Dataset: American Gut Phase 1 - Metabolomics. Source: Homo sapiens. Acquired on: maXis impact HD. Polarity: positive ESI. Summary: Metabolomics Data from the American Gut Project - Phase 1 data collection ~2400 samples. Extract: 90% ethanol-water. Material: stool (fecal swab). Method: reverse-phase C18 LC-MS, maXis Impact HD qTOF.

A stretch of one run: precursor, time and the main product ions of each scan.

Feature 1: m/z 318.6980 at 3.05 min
80.054 <178>,
87.042 <38>,
89.059 <905>,
90.062 <48>,
102.068 <293>,
111.073 <69>,
124.080 <222>,
125.081 <20>,
132.080 <26>,
133.086 <999>,
134.088 <88>,
142.094 <31>,
146.094 <93>,
155.098 <219>,
164.104 <25>,
168.111 <24>,
177.112 <431>,
178.116 <28>,
186.117 <37>,
195.115 <24>,
199.126 <90>,
221.137 <63>,
241.100 <23>,
283.110 <21>,
301.158 <26>

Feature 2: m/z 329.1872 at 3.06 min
89.059 <999>,
90.059 <73>,
124.082 <103>,
129.102 <70>,
133.085 <599>,
144.076 <541>,
147.060 <66>,
155.094 <94>,
163.121 <58>,
166.090 <506>,
175.103 <92>,
177.112 <589>,
180.106 <63>,
183.079 <66>,
188.079 <58>,
188.104 <197>,
188.166 <63>,
210.115 <128>,
210.171 <69>,
213.102 <56>,
221.137 <247>,
230.082 <64>,
283.174 <83>,
308.165 <75>,
318.706 <64>,
319.189 <63>,
327.129 <63>,
329.184 <142>

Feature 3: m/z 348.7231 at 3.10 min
80.055 <58>,
89.060 <999>,
90.064 <35>,
102.068 <105>,
120.081 <27>,
124.081 <132>,
131.068 <24>,
133.085 <868>,
134.088 <59>,
144.077 <74>,
146.095 <53>,
155.099 <210>,
164.100 <36>,
166.088 <100>,
175.095 <39>,
177.112 <642>,
178.114 <34>,
188.103 <76>,
199.126 <146>,
210.117 <26>,
221.139 <228>,
243.152 <80>,
265.166 <45>,
309.191 <49>,
318.194 <50>,
340.210 <156>,
340.714 <67>,
347.162 <34>

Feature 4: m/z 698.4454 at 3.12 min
87.044 <36>,
89.060 <323>,
131.070 <21>,
133.086 <316>,
134.090 <22>,
177.112 <130>,
221.137 <22>,
679.411 <247>,
680.414 <89>,
681.419 <22>,
696.439 <999>,
698.444 <90>

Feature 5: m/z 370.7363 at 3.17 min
80.055 <51>,
87.044 <39>,
89.059 <999>,
90.063 <45>,
102.067 <112>,
111.074 <25>,
124.081 <119>,
131.070 <30>,
133.085 <799>,
134.089 <64>,
144.076 <108>,
146.093 <58>,
155.099 <285>,
164.106 <26>,
166.091 <98>,
177.112 <553>,
178.116 <38>,
188.102 <88>,
190.121 <25>,
199.125 <192>,
221.139 <203>,
239.151 <24>,
243.153 <70>,
265.164 <59>,
309.188 <41>,
362.224 <150>,
362.726 <32>

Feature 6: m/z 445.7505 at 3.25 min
87.045 <198>,
89.059 <999>,
99.043 <115>,
111.044 <169>,
133.085 <946>,
168.104 <119>,
177.112 <391>,
180.100 <112>,
219.123 <117>,
221.131 <166>,
230.114 <177>,
241.138 <118>,
252.126 <103>,
274.139 <136>,
285.165 <151>,
296.153 <140>,
305.157 <109>,
320.195 <104>,
321.204 <299>,
391.189 <96>,
426.247 <519>,
426.749 <227>,
434.759 <114>,
435.221 <109>,
435.259 <150>,
437.236 <873>,
437.741 <239>,
443.263 <101>

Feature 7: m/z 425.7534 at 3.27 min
87.042 <116>,
89.059 <999>,
102.068 <47>,
107.071 <49>,
111.043 <45>,
133.085 <623>,
134.091 <47>,
144.077 <195>,
155.097 <38>,
166.090 <277>,
175.099 <36>,
177.112 <274>,
188.104 <189>,
199.123 <69>,
210.116 <160>,
219.123 <38>,
221.138 <100>,
232.128 <91>,
254.143 <61>,
276.157 <62>,
403.213 <42>,
406.249 <126>,
406.751 <49>,
407.253 <43>,
414.762 <46>,
415.256 <45>,
417.241 <296>,
417.744 <144>

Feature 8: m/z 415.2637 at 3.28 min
80.055 <65>,
87.046 <47>,
89.060 <999>,
102.066 <85>,
111.072 <40>,
117.092 <41>,
124.081 <63>,
131.069 <69>,
133.086 <925>,
134.089 <52>,
144.076 <101>,
146.095 <68>,
155.098 <152>,
166.089 <91>,
177.112 <552>,
178.115 <49>,
188.103 <99>,
199.126 <303>,
210.116 <59>,
219.120 <34>,
221.138 <233>,
239.147 <41>,
243.153 <120>,
254.142 <39>,
265.163 <87>,
309.193 <41>,
406.251 <116>,
406.752 <77>

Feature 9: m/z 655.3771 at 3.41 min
89.059 <760>,
113.059 <73>,
133.085 <799>,
134.089 <73>,
155.069 <81>,
177.112 <235>,
217.104 <78>,
239.148 <95>,
261.130 <118>,
283.174 <112>,
287.148 <107>,
305.157 <192>,
331.176 <108>,
349.183 <130>,
371.227 <69>,
393.208 <239>,
419.224 <81>,
437.236 <225>,
481.262 <174>,
525.288 <87>,
644.361 <999>,
644.864 <701>,
645.364 <324>,
645.865 <73>,
652.343 <824>,
652.852 <714>,
653.363 <318>,
653.874 <170>

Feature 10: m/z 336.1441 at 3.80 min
83.051 <112>,
108.083 <264>,
115.055 <105>,
121.097 <130>,
124.076 <174>,
125.083 <130>,
138.092 <878>,
164.071 <999>,
165.078 <192>,
192.108 <124>,
195.106 <105>,
197.163 <105>,
200.153 <118>,
208.092 <677>,
230.123 <115>,
254.104 <115>,
255.108 <99>,
266.095 <121>,
274.218 <121>,
275.138 <99>,
282.145 <105>,
295.164 <161>,
299.180 <133>,
318.143 <180>,
324.176 <109>,
325.146 <348>,
325.671 <112>,
336.145 <186>

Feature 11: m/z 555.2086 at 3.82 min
87.044 <146>,
89.061 <220>,
133.089 <203>,
177.054 <140>,
177.108 <188>,
180.083 <161>,
191.075 <220>,
192.078 <176>,
194.092 <205>,
207.090 <855>,
225.101 <201>,
235.096 <637>,
237.112 <523>,
253.103 <133>,
254.113 <174>,
259.127 <178>,
261.035 <148>,
279.119 <150>,
323.138 <411>,
364.129 <199>,
377.127 <199>,
379.130 <138>,
493.178 <337>,
501.224 <999>,
502.222 <169>,
537.201 <345>,
539.201 <163>,
555.212 <390>

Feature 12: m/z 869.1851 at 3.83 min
87.047 <100>,
89.059 <885>,
133.087 <938>,
134.090 <130>,
141.053 <135>,
155.069 <999>,
156.073 <124>,
177.111 <431>,
205.110 <288>,
221.135 <192>,
265.157 <174>,
283.172 <172>,
303.169 <162>,
327.198 <104>,
367.164 <192>,
371.232 <275>,
415.248 <140>,
438.240 <110>,
441.261 <111>,
459.280 <276>,
460.302 <90>,
476.307 <100>,
481.260 <206>,
503.304 <176>,
525.291 <104>,
569.313 <198>,
866.156 <101>,
867.478 <91>

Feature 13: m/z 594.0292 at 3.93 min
87.042 <171>,
89.061 <689>,
117.100 <164>,
133.085 <999>,
146.088 <155>,
155.098 <193>,
166.090 <139>,
175.096 <155>,
177.110 <841>,
211.123 <168>,
212.134 <190>,
227.126 <145>,
233.063 <136>,
263.142 <205>,
285.157 <215>,
301.152 <164>,
343.161 <866>,
344.177 <778>,
345.178 <215>,
417.175 <145>,
458.224 <193>,
466.238 <316>,
468.245 <250>,
469.194 <145>,
543.198 <142>,
578.035 <145>,
591.304 <563>,
592.323 <382>

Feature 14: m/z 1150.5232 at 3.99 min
81.032 <24>,
85.027 <36>,
99.043 <67>,
125.059 <28>,
141.053 <57>,
142.059 <26>,
155.071 <999>,
156.074 <68>,
159.063 <68>,
173.079 <189>,
191.091 <150>,
192.097 <50>,
205.106 <313>,
206.110 <35>,
281.098 <27>,
293.118 <25>,
331.138 <43>,
345.155 <24>,
349.156 <38>,
353.147 <40>,
363.161 <31>,
367.154 <56>,
381.175 <93>,
395.185 <57>,
543.230 <26>,
557.244 <92>,
558.236 <42>,
571.256 <90>

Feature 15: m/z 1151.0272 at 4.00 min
99.045 <46>,
125.060 <25>,
127.076 <37>,
141.054 <100>,
155.070 <999>,
156.068 <53>,
159.066 <43>,
173.080 <302>,
175.086 <27>,
191.090 <138>,
192.097 <27>,
205.106 <287>,
206.109 <43>,
299.114 <65>,
317.129 <36>,
331.148 <62>,
345.149 <28>,
363.168 <32>,
367.161 <43>,
368.161 <57>,
381.177 <153>,
390.179 <34>,
395.188 <57>,
543.233 <46>,
557.238 <45>,
571.256 <69>,
747.336 <35>,
907.910 <26>

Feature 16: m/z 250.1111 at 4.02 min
126.093 <52>,
130.095 <64>,
134.042 <116>,
159.006 <47>,
181.136 <45>,
182.049 <999>,
194.053 <188>,
195.025 <64>,
195.053 <47>,
203.882 <84>,
204.108 <101>,
204.939 <40>,
231.126 <64>,
239.052 <62>,
250.112 <670>

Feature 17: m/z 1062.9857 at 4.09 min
99.042 <70>,
111.044 <41>,
113.063 <81>,
125.060 <101>,
155.070 <999>,
156.073 <104>,
159.064 <63>,
173.080 <452>,
174.086 <42>,
199.038 <42>,
199.119 <49>,
205.106 <273>,
217.078 <48>,
285.096 <47>,
299.235 <41>,
331.134 <70>,
346.160 <62>,
353.146 <55>,
363.160 <86>,
367.166 <88>,
368.148 <43>,
381.177 <163>,
382.175 <40>,
395.193 <118>,
507.216 <54>,
557.226 <41>,
574.793 <40>,
622.046 <41>

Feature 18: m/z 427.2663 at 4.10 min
125.061 <65>,
131.083 <50>,
154.120 <43>,
177.106 <84>,
178.113 <60>,
180.079 <75>,
188.102 <46>,
193.119 <42>,
194.105 <58>,
207.091 <42>,
223.142 <60>,
229.167 <50>,
248.137 <46>,
270.153 <43>,
277.111 <53>,
294.144 <68>,
296.114 <50>,
306.887 <50>,
311.203 <45>,
381.194 <54>,
383.704 <46>,
396.732 <46>,
399.163 <43>,
424.282 <168>,
425.195 <80>,
425.229 <102>,
425.279 <207>,
427.266 <999>

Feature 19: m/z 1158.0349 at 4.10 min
109.027 <30>,
125.057 <47>,
127.073 <63>,
141.053 <66>,
155.070 <999>,
156.071 <85>,
159.065 <107>,
173.081 <160>,
174.086 <44>,
191.090 <166>,
205.107 <324>,
206.108 <28>,
299.113 <30>,
317.125 <56>,
331.137 <52>,
332.142 <47>,
349.150 <35>,
353.149 <40>,
367.158 <159>,
381.175 <190>,
386.197 <27>,
395.193 <65>,
505.253 <31>,
526.377 <27>,
557.236 <56>,
571.262 <84>,
1038.144 <29>,
1155.688 <29>

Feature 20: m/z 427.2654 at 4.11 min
102.096 <33>,
118.087 <38>,
126.090 <35>,
133.069 <36>,
142.089 <31>,
154.093 <31>,
194.113 <33>,
208.077 <40>,
213.134 <35>,
221.077 <33>,
221.153 <34>,
263.090 <32>,
266.150 <38>,
337.237 <33>,
343.218 <43>,
365.145 <39>,
389.186 <33>,
390.272 <35>,
409.298 <40>,
420.254 <47>,
424.283 <37>,
424.321 <40>,
425.175 <69>,
425.212 <49>,
425.239 <99>,
425.292 <112>,
425.748 <51>,
427.265 <999>

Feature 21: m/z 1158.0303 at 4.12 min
81.033 <43>,
99.044 <84>,
111.046 <43>,
127.073 <55>,
141.053 <165>,
155.070 <999>,
156.073 <68>,
159.064 <58>,
173.079 <330>,
191.090 <197>,
205.106 <429>,
238.056 <56>,
261.096 <39>,
299.116 <52>,
313.131 <59>,
315.072 <42>,
345.164 <48>,
367.163 <68>,
368.166 <41>,
381.178 <293>,
395.186 <139>,
396.190 <54>,
521.217 <48>,
557.245 <95>,
571.250 <70>,
630.768 <43>,
774.311 <43>,
787.345 <41>

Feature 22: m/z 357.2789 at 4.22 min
107.083 <90>,
119.090 <106>,
121.046 <98>,
121.100 <90>,
131.069 <90>,
135.095 <90>,
169.098 <143>,
179.086 <98>,
181.055 <104>,
187.144 <95>,
188.113 <87>,
207.135 <165>,
212.151 <143>,
222.152 <98>,
247.169 <115>,
285.845 <123>,
312.171 <123>,
314.173 <129>,
323.146 <81>,
327.216 <101>,
337.214 <84>,
345.189 <84>,
349.154 <101>,
349.789 <87>,
355.164 <81>,
355.208 <187>,
355.239 <238>,
357.281 <999>

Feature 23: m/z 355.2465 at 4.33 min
109.106 <70>,
119.082 <59>,
129.072 <72>,
133.087 <76>,
137.136 <85>,
166.085 <70>,
167.109 <74>,
189.107 <78>,
191.031 <59>,
195.118 <59>,
199.077 <70>,
202.168 <65>,
207.106 <67>,
207.146 <91>,
213.170 <61>,
217.132 <65>,
239.148 <61>,
252.089 <59>,
253.137 <89>,
255.169 <70>,
261.177 <74>,
263.141 <89>,
283.213 <61>,
321.244 <63>,
336.145 <87>,
348.163 <59>,
353.222 <133>,
355.245 <999>

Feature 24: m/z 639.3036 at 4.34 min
177.113 <57>,
207.117 <62>,
209.127 <65>,
213.102 <65>,
258.137 <59>,
273.157 <68>,
276.088 <68>,
300.140 <81>,
301.153 <510>,
302.160 <109>,
319.165 <62>,
328.141 <181>,
329.145 <61>,
355.164 <74>,
371.163 <95>,
402.171 <57>,
412.169 <72>,
413.175 <67>,
429.164 <498>,
430.171 <122>,
431.179 <344>,
432.184 <145>,
498.219 <65>,
516.230 <203>,
517.231 <94>,
518.240 <59>,
621.282 <61>,
639.305 <999>

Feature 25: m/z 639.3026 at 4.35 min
95.005 <48>,
124.075 <93>,
156.078 <75>,
166.083 <75>,
209.131 <59>,
229.132 <66>,
257.127 <127>,
273.160 <128>,
285.123 <87>,
301.154 <517>,
302.159 <93>,
303.131 <57>,
317.162 <68>,
328.140 <170>,
329.148 <58>,
330.143 <52>,
368.171 <74>,
401.171 <74>,
413.179 <65>,
429.168 <476>,
430.174 <70>,
431.183 <297>,
432.190 <49>,
480.209 <71>,
516.239 <242>,
517.237 <85>,
637.288 <51>,
639.305 <999>

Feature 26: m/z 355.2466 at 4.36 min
84.079 <46>,
85.063 <35>,
107.085 <76>,
110.070 <37>,
143.085 <50>,
146.105 <32>,
149.135 <30>,
164.081 <28>,
166.120 <30>,
186.132 <28>,
189.162 <27>,
231.099 <33>,
233.110 <41>,
241.080 <44>,
255.173 <27>,
271.168 <59>,
279.234 <46>,
293.164 <35>,
294.247 <46>,
298.196 <30>,
309.221 <37>,
321.078 <38>,
322.204 <36>,
341.213 <34>,
349.158 <34>,
353.151 <36>,
353.251 <29>,
355.247 <999>

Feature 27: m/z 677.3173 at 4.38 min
178.090 <97>,
192.103 <367>,
204.101 <256>,
205.106 <235>,
266.106 <101>,
295.240 <101>,
299.134 <105>,
301.153 <680>,
302.154 <199>,
313.158 <197>,
315.168 <195>,
327.170 <288>,
343.166 <164>,
357.180 <94>,
371.155 <97>,
383.163 <143>,
385.183 <124>,
387.157 <346>,
389.174 <141>,
429.168 <118>,
462.207 <111>,
480.246 <241>,
490.244 <195>,
517.211 <126>,
534.228 <139>,
589.316 <92>,
675.344 <113>,
677.325 <999>

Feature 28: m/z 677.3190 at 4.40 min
124.076 <238>,
192.102 <811>,
204.101 <737>,
227.122 <126>,
248.092 <146>,
253.125 <124>,
255.152 <281>,
271.145 <266>,
289.153 <172>,
301.153 <999>,
302.158 <233>,
313.165 <172>,
315.167 <183>,
316.172 <144>,
317.191 <196>,
327.171 <270>,
328.166 <131>,
341.153 <122>,
343.174 <116>,
383.156 <255>,
387.157 <349>,
388.157 <142>,
389.169 <334>,
490.235 <209>,
536.237 <129>,
552.259 <157>,
605.341 <122>,
677.320 <875>

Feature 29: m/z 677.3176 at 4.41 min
192.104 <186>,
193.107 <152>,
204.101 <487>,
220.098 <221>,
255.150 <186>,
264.086 <116>,
269.101 <122>,
289.157 <156>,
301.153 <999>,
302.151 <122>,
313.154 <302>,
315.172 <652>,
316.173 <240>,
317.182 <126>,
327.170 <521>,
341.155 <165>,
343.169 <122>,
345.137 <111>,
355.169 <112>,
383.161 <111>,
387.152 <525>,
388.151 <114>,
389.168 <367>,
480.249 <135>,
490.232 <114>,
534.220 <182>,
589.309 <116>,
677.323 <946>

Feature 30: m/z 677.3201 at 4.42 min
124.073 <76>,
192.101 <583>,
194.111 <81>,
204.101 <423>,
255.154 <168>,
266.098 <108>,
299.139 <87>,
300.144 <90>,
301.156 <999>,
302.157 <213>,
303.165 <213>,
315.171 <826>,
316.173 <218>,
317.185 <138>,
323.135 <81>,
327.168 <282>,
333.181 <79>,
343.166 <111>,
387.154 <606>,
388.156 <201>,
389.155 <86>,
464.214 <131>,
465.218 <117>,
481.255 <77>,
534.230 <191>,
535.226 <78>,
552.230 <99>,
677.315 <956>
